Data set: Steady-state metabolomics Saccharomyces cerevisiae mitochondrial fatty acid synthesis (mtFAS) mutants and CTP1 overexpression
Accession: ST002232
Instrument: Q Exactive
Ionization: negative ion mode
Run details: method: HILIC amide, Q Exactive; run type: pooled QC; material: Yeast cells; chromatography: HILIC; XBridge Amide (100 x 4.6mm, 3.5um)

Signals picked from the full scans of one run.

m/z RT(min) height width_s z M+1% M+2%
111.020 7.79 1.0e6 2 - - -
106.041 7.82 1.6e6 1 1 6 -
366.109 7.83 3.4e6 8 - - -
278.981 7.83 1.2e6 11 - - -
184.010 7.86 1.4e6 46 - - -
134.895 7.87 1.3e6 5 - - -
85.004 7.87 1.0e6 16 - - -
111.020 7.88 2.9e6 4 - - -
89.025 7.88 1.7e6 1 - - -
111.020 7.91 3.3e6 4 - - -
287.052 7.91 1.4e6 8 1 12 -
106.041 7.93 1.6e6 1 - - -
421.078 7.94 1.5e6 13 - - -
146.966 7.96 2.5e6 16 - - -
417.060 7.96 1.0e6 9 1 20 41
383.122 7.96 6.6e6 9 1 20 3
163.040 7.96 5.8e6 12 - - -
281.018 7.96 1.7e6 10 1 14 10
85.004 7.96 9.5e5 4 - - -
400.100 7.97 1.8e6 9 - - -
119.051 7.97 1.7e6 12 - - -
132.057 7.98 5.1e6 2 - - -
130.041 7.98 4.9e6 1 - - -
109.041 7.98 4.5e6 1 - - -
91.030 7.98 4.0e6 1 - - -
120.057 7.98 3.7e6 1 - - -
171.068 7.98 3.4e6 2 - - -
157.052 7.98 3.1e6 2 - - -
131.036 7.98 2.8e6 1 - - -
134.036 7.98 2.8e6 1 - - -
83.025 7.98 2.7e6 1 - - -
163.063 7.98 2.2e6 1 - - -
122.036 7.98 1.8e6 1 - - -
175.062 7.98 1.8e6 1 - - -
124.052 7.98 1.7e6 1 - - -
136.052 7.98 1.7e6 2 - - -
123.057 7.98 1.5e6 1 - - -
92.026 7.98 1.4e6 1 - - -
147.068 7.98 1.4e6 2 - - -
121.041 7.98 1.4e6 1 - - -
133.041 7.98 1.3e6 2 - - -
93.035 7.98 1.3e6 9 1 8 -
107.025 7.98 1.2e6 2 - - -
196.062 7.98 1.1e6 1 - - -
93.010 7.98 1.0e6 1 - - -
82.030 7.98 1.0e6 1 - - -
119.025 7.98 9.9e5 2 - - -
149.047 7.98 9.7e5 1 - - -
142.041 7.98 9.4e5 1 - - -
180.072 7.99 3.2e6 9 - - -
194.906 7.99 1.6e6 13 - - -
238.025 7.99 1.4e6 12 - - -
217.991 7.99 1.1e6 9 - - -
249.981 8.00 1.5e6 9 - - -
266.047 8.00 1.2e6 11 1 16 -
208.062 8.01 1.0e6 12 - - -
144.067 8.02 9.9e5 14 - - -
93.035 8.03 9.5e5 5 - - -
134.895 8.07 3.0e6 15 - - -
113.025 8.09 1.1e6 3 - - -
90.010 8.11 3.2e6 1 - - -
89.015 8.11 2.3e6 3 - - -
113.025 8.12 2.1e6 2 - - -
131.036 8.12 7.0e6 2 - - -
105.046 8.12 6.1e6 1 - - -
148.052 8.12 6.1e6 1 - - -
134.036 8.12 5.9e6 1 - - -
118.041 8.12 5.7e6 2 - - -
83.025 8.12 5.6e6 1 - - -
159.068 8.12 5.1e6 2 - - -
121.052 8.12 4.8e6 2 - - -
144.057 8.12 4.6e6 1 - - -
122.036 8.12 4.5e6 2 - - -
124.052 8.12 4.1e6 1 - - -
163.063 8.12 3.7e6 1 - - -
136.052 8.12 3.7e6 1 - - -
116.026 8.12 3.6e6 1 - - -
133.052 8.12 3.5e6 2 - - -
92.026 8.12 3.1e6 2 - - -
150.068 8.12 3.1e6 1 - - -
123.057 8.12 3.0e6 1 - - -
160.052 8.12 3.0e6 2 - - -
107.025 8.12 3.0e6 2 - - -
146.073 8.12 2.9e6 2 - - -
156.057 8.12 2.9e6 2 - - -
187.063 8.12 2.8e6 2 - - -
186.079 8.12 2.8e6 2 - - -
121.041 8.12 2.7e6 1 - - -
133.041 8.12 2.7e6 2 - - -
162.068 8.12 2.7e6 2 - - -
146.036 8.12 2.6e6 2 - - -
189.078 8.12 2.5e6 3 - - -
119.025 8.12 2.4e6 2 - - -
173.047 8.12 2.4e6 1 - - -
93.010 8.12 2.2e6 2 - - -
210.079 8.12 2.1e6 2 - - -
95.025 8.12 2.1e6 2 - - -
82.030 8.12 2.1e6 1 - - -
142.041 8.12 2.0e6 1 - - -
202.074 8.12 1.9e6 2 - - -
110.036 8.12 1.8e6 2 - - -
164.047 8.12 1.6e6 2 - - -
108.021 8.12 1.6e6 2 - - -
174.067 8.12 1.6e6 2 - - -
111.020 8.12 1.5e6 6 - - -
82.041 8.12 1.5e6 2 - - -
108.057 8.12 1.4e6 2 - - -
137.036 8.12 1.3e6 2 - - -
216.089 8.12 1.3e6 2 - - -
178.062 8.12 1.3e6 1 - - -
134.073 8.12 1.2e6 1 - - -
119.062 8.12 1.2e6 2 - - -
205.073 8.12 1.2e6 3 - - -
125.036 8.12 1.2e6 1 - - -
237.090 8.12 1.1e6 1 - - -
97.041 8.12 1.1e6 2 - - -
150.031 8.12 1.1e6 1 - - -
176.047 8.12 1.1e6 2 - - -
182.047 8.12 1.0e6 2 - - -
96.009 8.12 1.0e6 3 - - -
123.020 8.12 1.0e6 2 - - -
147.031 8.12 9.9e5 2 - - -
99.020 8.12 9.8e5 2 - - -
139.052 8.12 9.8e5 1 - - -
158.047 8.12 9.8e5 2 - - -
166.062 8.12 9.5e5 3 - - -
212.094 8.13 1.3e6 2 - - -
121.030 8.13 1.1e6 20 - - -
98.025 8.13 1.8e6 2 - - -
116.074 8.13 1.7e6 5 - - -
85.030 8.13 1.4e6 2 - - -
120.021 8.13 1.3e6 2 - - -
159.031 8.13 9.5e5 2 - - -
278.981 8.14 5.3e6 8 1 10 -
369.121 8.15 1.6e6 14 - - -
242.960 8.15 9.5e5 10 - - -
218.022 8.16 1.0e6 26 - - -
180.072 8.16 1.4e6 3 - - -
106.041 8.17 4.4e6 1 - - -
85.004 8.17 1.2e6 25 - - -
135.030 8.18 6.0e6 8 - - -
111.020 8.19 1.0e6 2 - - -
189.088 8.19 9.7e5 5 - - -
180.073 8.20 2.6e6 2 - - -
284.161 8.20 1.0e6 7 - - -
296.135 8.21 2.9e6 8 1 13 6
180.073 8.21 2.3e6 8 - - -
217.048 8.21 1.1e6 10 - - -
158.082 8.21 1.0e6 7 - - -
274.104 8.21 9.4e5 6 - - -
83.014 8.22 1.8e6 2 - - -
179.062 8.22 1.3e6 3 - - -
196.062 8.22 1.3e6 10 - - -
144.030 8.22 1.2e6 8 - - -
89.028 8.23 4.5e6 2 - - -
129.050 8.23 4.1e6 3 - - -
362.135 8.23 1.1e6 9 1 23 -
180.073 8.23 3.0e6 8 - - -
83.014 8.23 2.0e6 1 - - -
146.083 8.23 1.3e6 8 - - -
119.039 8.23 1.0e6 5 - - -
106.041 8.24 2.6e6 1 - - -
148.044 8.25 3.4e6 22 - - -
190.051 8.25 2.0e6 10 - - -
202.109 8.25 6.7e6 16 1 11 -
292.140 8.25 4.9e6 16 - - -
173.039 8.25 4.3e6 10 1 10 -
241.012 8.25 2.7e6 6 1 6 -
174.097 8.25 1.6e6 5 - - -
172.098 8.25 1.2e6 14 - - -
353.156 8.25 1.2e6 6 - - -
171.041 8.25 6.7e6 7 - - -
353.102 8.25 3.5e6 10 1 14 -
235.072 8.25 1.8e6 10 1 14 -
262.039 8.25 1.1e6 6 - - -
131.091 8.27 2.3e6 17 - - -
129.104 8.27 1.1e6 6 - - -
211.001 8.27 1.9e6 6 - - -
179.062 8.27 1.8e6 3 - - -
95.014 8.28 7.0e6 5 - - -
244.119 8.28 1.2e6 16 - - -
143.046 8.28 9.4e5 7 - - -
283.105 8.29 2.3e6 7 - - -
393.188 8.29 2.2e6 8 1 21 -
214.109 8.29 1.1e6 19 - - -
179.035 8.29 5.9e6 8 - - -
135.045 8.29 1.7e6 8 - - -
182.075 8.29 1.4e6 13 - - -
381.130 8.29 1.2e6 7 - - -
128.036 8.30 6.6e6 14 - - -
253.131 8.30 3.8e6 16 1 14 -
83.014 8.30 3.4e6 5 - - -
106.041 8.30 3.3e6 2 - - -
267.146 8.30 2.2e6 19 - - -
164.072 8.31 4.4e6 30 1 14 -
179.063 8.31 2.4e6 4 - - -
242.052 8.31 1.7e6 19 - - -
326.124 8.31 1.1e6 22 - - -
424.104 8.32 2.4e6 6 2 53 -
230.115 8.32 1.6e6 12 1 14 -
